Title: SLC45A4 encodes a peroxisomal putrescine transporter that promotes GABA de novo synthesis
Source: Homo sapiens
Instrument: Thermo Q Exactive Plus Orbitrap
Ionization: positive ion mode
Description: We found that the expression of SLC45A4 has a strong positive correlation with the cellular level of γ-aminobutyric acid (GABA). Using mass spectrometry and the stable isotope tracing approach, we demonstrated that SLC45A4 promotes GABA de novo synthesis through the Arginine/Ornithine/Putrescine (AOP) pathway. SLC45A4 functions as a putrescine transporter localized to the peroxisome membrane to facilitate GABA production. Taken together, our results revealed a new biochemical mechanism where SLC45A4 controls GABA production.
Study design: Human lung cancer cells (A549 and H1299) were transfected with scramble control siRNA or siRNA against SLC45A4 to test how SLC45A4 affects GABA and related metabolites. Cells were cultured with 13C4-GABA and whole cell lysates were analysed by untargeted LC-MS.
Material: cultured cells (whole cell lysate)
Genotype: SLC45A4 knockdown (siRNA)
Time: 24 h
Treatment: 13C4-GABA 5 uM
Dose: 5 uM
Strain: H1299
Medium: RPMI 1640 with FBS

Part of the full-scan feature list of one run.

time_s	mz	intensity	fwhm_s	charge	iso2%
338	341.012	4.6e4	34	-	-
338	223.096	3.5e4	14	-	-
338	163.135	6.9e4	6	-	-
338	258.013	5.4e4	35	-	-
338	101.116	4.2e4	119	-	-
338	224.051	3.9e4	9	-	-
339	247.166	2.2e5	74	-	-
339	229.154	4.3e4	5	-	-
339	84.064	3.4e4	8	-	-
340	166.048	6.7e4	7	-	-
340	257.080	4.8e4	8	-	-
340	174.112	4.2e4	22	-	-
340	72.081	1.1e5	12	-	-
341	237.978	4.2e4	16	-	-
341	241.103	3.6e4	4	-	-
342	175.090	5.5e4	239	-	-
342	304.996	4.4e4	11	-	-
343	229.994	3.4e4	9	-	-
344	230.044	2.0e5	11	-	-
344	148.004	7.7e4	9	-	-
344	143.036	4.9e4	35	-	-
344	286.998	4.8e4	10	-	-
344	103.087	3.4e4	16	-	-
344	143.048	1.9e5	10	-	-
344	241.154	1.0e5	9	-	-
344	217.107	1.0e5	15	-	-
344	347.006	8.7e4	12	-	-
344	116.986	6.5e4	34	-	-
344	249.039	5.9e4	13	-	-
344	84.045	4.2e4	223	-	-
344	163.968	1.1e5	40	-	-
344	164.128	8.3e4	9	-	-
344	367.012	5.9e4	8	-	-
344	112.095	3.6e4	10	-	-
345	269.044	1.7e5	10	-	-
345	362.984	7.5e4	13	-	-
345	330.009	6.3e4	8	-	-
345	251.036	4.9e4	7	-	-
345	127.021	4.0e4	8	-	-
345	134.118	1.9e5	52	-	-
345	74.061	8.6e4	44	-	-
345	245.972	6.0e4	11	-	-
345	219.097	4.4e4	7	-	-
345	265.016	9.0e4	9	-	-
346	253.067	8.2e4	11	-	-
346	259.154	3.7e4	11	-	-
346	243.045	4.7e4	38	-	-
346	205.126	1.9e5	7	-	-
346	166.048	7.2e4	6	-	-
347	420.278	3.8e4	11	-	-
347	189.018	1.2e5	20	-	-
347	96.045	6.0e4	243	-	-
347	186.024	5.9e4	43	-	-
347	180.995	5.6e4	2	-	-
347	162.005	3.5e4	10	-	-
348	196.004	5.7e4	42	-	-
348	144.102	3.9e4	108	-	-
348	207.028	5.2e4	33	-	-
348	275.072	4.7e4	7	-	-
348	155.154	3.7e4	10	-	-
348	299.987	3.4e4	7	-	-
348	177.007	1.1e5	41	-	-
349	226.073	2.2e5	41	-	-
349	242.046	5.6e4	39	-	-
349	364.963	3.9e4	10	-	-
349	240.065	3.8e4	18	-	-
349	258.169	3.7e4	15	-	-
349	139.018	1.7e5	44	-	-
349	98.060	3.5e4	4	-	-
350	299.970	2.7e5	37	-	-
350	208.075	2.1e5	46	-	-
350	125.025	1.2e5	44	-	-
350	240.999	5.2e4	42	-	-
350	201.002	5.0e4	22	-	-
350	197.008	3.8e4	10	-	-
350	280.979	3.6e4	5	-	-
350	175.001	2.1e5	40	-	-
350	274.975	3.9e4	27	-	-
350	273.189	3.5e4	36	-	-
350	356.965	3.6e4	4	-	-
351	202.994	1.0e5	44	-	-
351	309.041	8.6e4	33	-	-
351	359.991	6.9e4	35	-	-
351	425.026	3.6e4	7	-	-
351	176.996	8.7e4	40	-	-
351	244.066	8.6e4	40	-	-
351	184.061	5.8e4	33	-	-
351	458.996	3.7e4	11	-	-
352	297.007	2.3e5	42	-	-
352	358.012	2.0e5	36	-	-
352	340.996	2.8e5	39	-	-
352	182.026	2.7e5	47	-	-
352	325.019	2.3e5	39	-	-
352	342.975	9.5e4	37	-	-
352	213.970	7.1e4	69	-	-
352	139.988	8.2e4	31	-	-
352	316.985	6.1e4	38	-	-
352	280.953	4.7e4	38	-	-
352	179.995	4.2e4	40	-	-
352	223.096	4.0e4	4	-	-
